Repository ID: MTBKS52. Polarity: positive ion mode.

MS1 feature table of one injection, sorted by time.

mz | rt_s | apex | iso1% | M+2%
610.612 | 867 | 1.3e1 | - | -
546.503 | 867 | 1.1e1 | - | -
507.274 | 868 | 2.8e1 | - | -
314.276 | 868 | 3.9e1 | - | -
352.316 | 868 | 1.6e1 | - | -
542.202 | 869 | 1.5e1 | - | -
552.536 | 869 | 1.2e1 | - | -
100.011 | 869 | 2.5e1 | - | -
639.133 | 869 | 1.9e1 | - | -
578.554 | 869 | 1.4e1 | - | -
505.253 | 870 | 5.0e1 | - | -
448.249 | 870 | 4.3e1 | - | -
506.244 | 870 | 1.8e1 | - | -
492.450 | 870 | 1.7e1 | - | -
312.265 | 870 | 1.5e1 | - | -
270.098 | 870 | 3.6e1 | - | -
245.881 | 870 | 2.5e1 | - | -
417.240 | 871 | 1.9e1 | - | -
566.567 | 871 | 1.4e1 | - | -
113.967 | 871 | 1.3e1 | - | -
338.342 | 871 | 2.0e1 | - | -
141.959 | 871 | 1.9e1 | - | -
539.189 | 872 | 5.0e1 | - | -
480.465 | 872 | 2.0e1 | - | -
291.615 | 872 | 1.5e1 | - | -
608.599 | 872 | 2.0e1 | - | -
101.509 | 873 | 1.4e1 | - | -
223.987 | 873 | 2.1e1 | - | -
165.987 | 873 | 1.9e1 | - | -
508.471 | 873 | 1.8e1 | - | -
450.272 | 873 | 1.5e1 | - | -
492.464 | 873 | 1.3e1 | - | -
522.501 | 873 | 1.2e1 | - | -
142.992 | 874 | 2.8e1 | - | -
369.180 | 874 | 1.5e1 | - | -
505.258 | 874 | 5.4e1 | - | -
290.608 | 874 | 1.6e1 | - | -
378.357 | 874 | 1.2e1 | - | -
448.248 | 875 | 5.4e1 | - | -
483.257 | 875 | 1.9e1 | - | -
466.261 | 875 | 5.6e1 | - | -
112.518 | 875 | 3.6e1 | - | -
314.282 | 875 | 3.1e1 | - | -
483.271 | 875 | 2.5e1 | - | -
594.602 | 875 | 1.4e1 | - | -
100.013 | 876 | 1.9e1 | - | -
429.314 | 876 | 1.4e1 | - | -
468.267 | 876 | 1.2e1 | - | -
286.906 | 877 | 1.4e1 | - | -
539.185 | 877 | 5.1e1 | 49 | -
582.582 | 877 | 1.4e1 | - | -
186.982 | 878 | 3.8e1 | - | -
510.488 | 878 | 2.1e1 | - | -
646.620 | 878 | 1.3e1 | - | -
243.884 | 878 | 5.3e1 | - | -
590.533 | 878 | 1.5e1 | - | -
564.539 | 879 | 1.6e1 | - | -
633.436 | 879 | 1.4e1 | - | -
576.538 | 879 | 1.6e1 | - | -
494.459 | 880 | 2.0e1 | - | -
270.093 | 880 | 5.2e1 | 33 | -
580.577 | 880 | 1.5e1 | - | -
113.966 | 880 | 1.4e1 | - | -
508.270 | 880 | 1.1e1 | - | -
636.299 | 881 | 4.0e1 | - | -
101.072 | 881 | 2.7e1 | - | -
578.199 | 881 | 1.2e1 | - | -
737.349 | 881 | 3.8e1 | - | -
683.351 | 881 | 2.6e1 | - | -
639.126 | 881 | 2.0e1 | - | -
606.609 | 881 | 1.6e1 | - | -
636.647 | 881 | 1.4e1 | - | -
367.627 | 882 | 3.9e1 | - | -
388.137 | 882 | 3.6e1 | - | -
368.623 | 882 | 2.4e1 | - | -
483.263 | 882 | 2.0e1 | - | -
604.572 | 882 | 1.9e1 | - | -
144.988 | 882 | 1.8e1 | - | -
616.410 | 882 | 1.3e1 | - | -
243.887 | 882 | 6.3e1 | - | -
737.360 | 882 | 5.3e1 | - | -
738.381 | 882 | 3.8e1 | - | -
780.262 | 882 | 3.4e1 | - | -
485.293 | 882 | 3.3e1 | - | -
389.131 | 882 | 2.6e1 | - | -
468.448 | 882 | 1.9e1 | - | -
592.580 | 882 | 1.8e1 | - | -
145.957 | 883 | 2.8e1 | - | -
497.318 | 883 | 2.5e1 | - | -
360.125 | 883 | 1.9e1 | - | -
582.593 | 883 | 1.4e1 | - | -
754.493 | 883 | 1.4e1 | - | -
543.198 | 883 | 3.1e1 | - | -
546.488 | 883 | 1.4e1 | - | -
609.613 | 883 | 1.3e1 | - | -
467.281 | 884 | 3.9e1 | - | -
580.564 | 884 | 2.1e1 | - | -
633.402 | 884 | 2.0e1 | - | -
496.470 | 884 | 1.8e1 | - | -
613.205 | 884 | 1.4e1 | - | -
